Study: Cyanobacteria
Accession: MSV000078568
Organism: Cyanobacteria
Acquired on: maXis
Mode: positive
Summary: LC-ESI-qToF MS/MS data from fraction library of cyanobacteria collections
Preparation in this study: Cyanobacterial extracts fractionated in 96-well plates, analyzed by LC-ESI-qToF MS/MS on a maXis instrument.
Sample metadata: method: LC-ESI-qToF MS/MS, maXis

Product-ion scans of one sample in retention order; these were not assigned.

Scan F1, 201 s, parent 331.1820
strong (>30%): 329.1727
medium (5-30%): 100.0778 131.0832 154.0891 162.1447 175.0510 186.0765 209.0426 215.0038 241.1248 252.1422 253.1070 265.1075 268.2146 270.7860 272.1830 275.2092 276.8094 312.1642 324.6722 328.6904 329.0723

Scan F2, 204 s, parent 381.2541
strong (>30%): 379.2407
medium (5-30%): 96.0592 98.8789 124.1188 144.9373 183.1156 201.0308 203.1000 215.0594 239.1787 255.1155 270.9237 281.9359 283.1068 304.2434 316.1153 316.2144 322.1526 324.2171 341.1618 379.0883 379.1803

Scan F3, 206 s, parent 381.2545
strong (>30%): 381.2599
medium (5-30%): 379.0732 379.2430
weak (<5%): 119.0886 124.0834 139.0042 149.0564 174.0493 207.1422 209.0572 218.1499 230.1606 238.0844 311.1457 317.6638 323.1431 334.1548 334.2130 341.1344 361.1473 371.7388 379.2001

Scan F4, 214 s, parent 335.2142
strong (>30%): 333.2022 335.2179
medium (5-30%): 301.1789
weak (<5%): 82.9908 153.0036 172.0354 179.9614 184.0778 208.1740 210.0217 221.1223 223.1335 229.1162 231.0756 237.1355 246.1664 257.1055 297.1056 297.1743 302.1839 314.9089 333.1418

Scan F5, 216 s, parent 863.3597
strong (>30%): 781.4521 782.4491 861.3761 863.3719
medium (5-30%): 210.0941 287.1832 367.2008 373.0657 396.2315 431.1802 438.9849 439.2437 445.1331 447.1157 486.9671 497.2988 612.0828 614.3204 685.3951 686.3868 789.8357 860.4492

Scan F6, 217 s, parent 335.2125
strong (>30%): 333.2029
weak (<5%): 227.1477 243.1317 246.1564 251.1185 257.9769 271.1268 315.1882 316.1931 328.8277

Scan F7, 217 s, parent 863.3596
strong (>30%): 781.4493 861.3736 863.3719
medium (5-30%): 109.0969 131.0869 133.0985 185.1356 230.2600 365.1881 440.2412 447.1140 478.2274 559.3428 641.3710 683.4115 685.3890 686.3931 782.4451 782.4919 783.4369 784.3698 860.5101

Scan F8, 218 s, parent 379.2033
strong (>30%): 379.2072
medium (5-30%): 133.1283 137.0958 148.1124 173.1549 237.0717 270.2426 278.2152 306.1555 309.1578 325.1969 361.1732 366.1796 376.9793 377.2221
weak (<5%): 143.1051 173.1287 175.0782 242.1860 300.1639 309.1298 377.1518

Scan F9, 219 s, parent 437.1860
strong (>30%): 122.0321 128.0294 145.1481 146.9786 164.0586 174.0858 178.0897 232.1344 234.1236 239.0062 242.1197 277.1406 308.1717 313.1684 315.2114 329.1608 332.6534 351.1838 373.1902 377.1743 399.7098 435.0378

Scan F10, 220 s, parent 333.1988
strong (>30%): 333.2026
medium (5-30%): 331.1878
weak (<5%): 79.0251 136.0885 165.1232 179.9671 187.1148 212.1979 216.0701 230.9276 234.0351 235.0989 250.1013 253.1004 257.1856 257.9896 258.9761 291.0036 294.1254 313.1700 317.1100 331.1541

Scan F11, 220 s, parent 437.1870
strong (>30%): 437.1904
medium (5-30%): 153.0210 154.9425 163.0048 166.9955 172.0512 174.0804 192.0778 208.8496 232.1440 274.1465 279.0920 300.1567 313.1845 314.9057 323.1602 333.1651 362.1570 365.1364 378.7741 415.1476 424.1726

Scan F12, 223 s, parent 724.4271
strong (>30%): 437.1926
medium (5-30%): 438.1974 439.1992
weak (<5%): 144.0974 149.0976 157.1031 211.8868 231.1700 240.0352 245.1968 296.7018 314.2108 338.0332 365.0799 371.9918 372.8521 414.0095 483.2852 529.4853 640.4875 671.4168 722.3896

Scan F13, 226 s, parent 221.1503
strong (>30%): 221.1536
medium (5-30%): 100.9318 119.0818 122.0519 133.1005 134.9541 138.0202 144.0376 145.0977 149.0791 151.0723 152.0775 154.0545 161.1314 162.0534 163.1128 183.0238 185.1247 187.9790 197.9731 205.0845 219.0117

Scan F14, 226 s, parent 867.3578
strong (>30%): 453.1673
medium (5-30%): 437.1921 438.1865 454.1689 455.1680 456.1685 863.3747
weak (<5%): 109.1031 111.1226 119.0928 121.1016 139.0721 145.9885 240.9992 261.0335 297.1783 361.2248 363.1010 486.2428 613.2455 864.3834 865.3934

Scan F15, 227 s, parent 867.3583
strong (>30%): 453.1657
medium (5-30%): 437.1905 454.1704 455.1674 456.1785
weak (<5%): 168.9769 251.1603 257.0200 279.2055 331.1234 358.2102 371.1170 438.1887 439.2689 451.2971 452.1854 457.1422 706.3299 720.6786 863.3837 864.3702 865.3832

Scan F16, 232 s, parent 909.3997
strong (>30%): 907.4142 909.4115
medium (5-30%): 212.9511 269.1573 316.6956 353.1860 357.1973 390.6925 407.1371 437.1934 446.1085 486.0934 496.2518 539.4186 580.0105 727.2274 854.9297 868.1323 892.3957 905.5505 906.4218 907.5123

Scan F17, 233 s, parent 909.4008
strong (>30%): 907.4162 909.4025
medium (5-30%): 194.9629 208.1054 330.1387 343.1531 359.2352 372.1948 373.1169 391.0116 412.1684 437.1977 475.3065 485.2861 499.1957 533.5552 597.2585 669.2878 727.3347 757.8412 757.9946 907.0383

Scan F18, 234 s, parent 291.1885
strong (>30%): 105.0705 129.0946 129.1240 131.0832 140.1115 145.0705 161.1337 173.0685 195.0965 205.0931 220.9334 223.1191 252.9772 261.0882 267.0002 271.1610 273.1819 273.2151 274.1880 275.1958 289.1064 289.1387

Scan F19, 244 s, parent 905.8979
strong (>30%): 827.4892 828.5026 829.4980
medium (5-30%): 188.9492 233.1199 336.2061 345.0846 358.0447 376.1608 406.2266 412.1367 413.2405 456.2238 581.2985 722.2990 725.8550 728.3023 782.4722 815.4924 820.7526 884.5009 885.3120

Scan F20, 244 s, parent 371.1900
strong (>30%): 335.2181 336.2205
medium (5-30%): 95.0455 159.0397 221.1144 222.1123 239.0646 262.1440 262.1765 270.2471 291.1920 291.2381 293.2137 317.2051 322.2773 328.1997 336.9323 337.1077 338.8933 355.1802 359.2202 369.1697

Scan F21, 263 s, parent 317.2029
strong (>30%): 315.1921 317.2072
medium (5-30%): 132.9901 143.1028 162.9749 181.0583 198.8760 216.1435 221.0726 228.0365 235.1298 237.1913 238.1609 257.0774 279.2299 285.0121 289.1498 290.8920 299.1971 300.2068 307.1246 315.1522

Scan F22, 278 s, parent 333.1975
strong (>30%): 91.8824 140.1423 174.0546 214.9253 217.0723 231.0975 245.1004 247.1080 256.2008 257.9720 263.9198 288.7914 298.9552 299.1617 305.1225 308.1686 311.1562 312.0767 313.2801 318.9102 329.8646 331.1873

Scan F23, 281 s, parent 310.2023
strong (>30%): 293.2131
medium (5-30%): 46.8983 109.0719 109.1010 135.1128 149.0953 151.0970 171.1015 175.0088 190.8909 208.0538 211.1318 221.1109 226.1229 231.8815 261.2233 275.2028 276.2037 281.1809 291.1983 294.2144 294.9181

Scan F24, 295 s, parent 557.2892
strong (>30%): 239.2355 313.2722 331.2812
medium (5-30%): 84.9221 93.9175 97.0977 123.1161 184.8754 240.2384 251.1788 257.2451 291.1700 291.1938 293.9035 307.1555 314.2751 332.2834 332.8600 357.8557 465.2497 466.2505 537.0910

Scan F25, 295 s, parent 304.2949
strong (>30%): 304.2989
medium (5-30%): 212.2360
weak (<5%): 91.0561 149.0974 158.1149 189.8089 197.1338 199.2493 203.9288 205.2042 207.1102 209.0309 210.9460 212.0169 246.1199 247.0857 247.9593 253.9530 261.1497 265.1383 267.2342 302.1853

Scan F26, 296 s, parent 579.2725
strong (>30%): 353.2674 579.2798
medium (5-30%): 191.1467 242.0992 247.0888 259.9604 260.0086 282.8486 292.1831 307.0336 323.1567 331.2752 342.0590 354.2757 366.1108 368.0365 371.7534 383.1289 434.9907 454.1085 466.2981 561.2591

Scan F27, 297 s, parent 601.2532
strong (>30%): 601.2615
medium (5-30%): 137.0166 193.0171 210.9722 213.1024 255.1345 265.9930 270.9908 309.0102 325.0095 341.1985 345.0229 389.0973 440.9474 516.0519 521.0510 522.2784 533.1277 534.7558 563.2470 581.2654 599.2474

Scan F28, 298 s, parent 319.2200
strong (>30%): 319.2238
medium (5-30%): 109.1038 160.1311 279.2307 315.2207 317.2076
weak (<5%): 85.9451 158.1200 165.1311 205.1331 238.1025 249.1676 254.1213 280.2274 285.1364 285.2809 296.1499 299.1442 301.1717 301.2078 316.3018 317.1735

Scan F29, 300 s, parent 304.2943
strong (>30%): 45.0308 122.9219 123.0897 153.9260 155.1036 179.0364 185.9786 187.1040 212.2375 213.2493 214.2426 219.0234 227.1385 235.1967 245.8920 260.8598 267.7908 279.0656 279.2318 280.1772 285.2336 290.0844

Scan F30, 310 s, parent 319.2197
strong (>30%): 301.2144
medium (5-30%): 106.0837 133.1008 162.9702 179.1379 180.9833 187.0716 188.1348 190.9819 191.1139 218.1056 219.1091 227.1448 234.0690 277.3198 281.8892 301.1408 302.1571 302.2178 310.3350 317.2008 317.2880
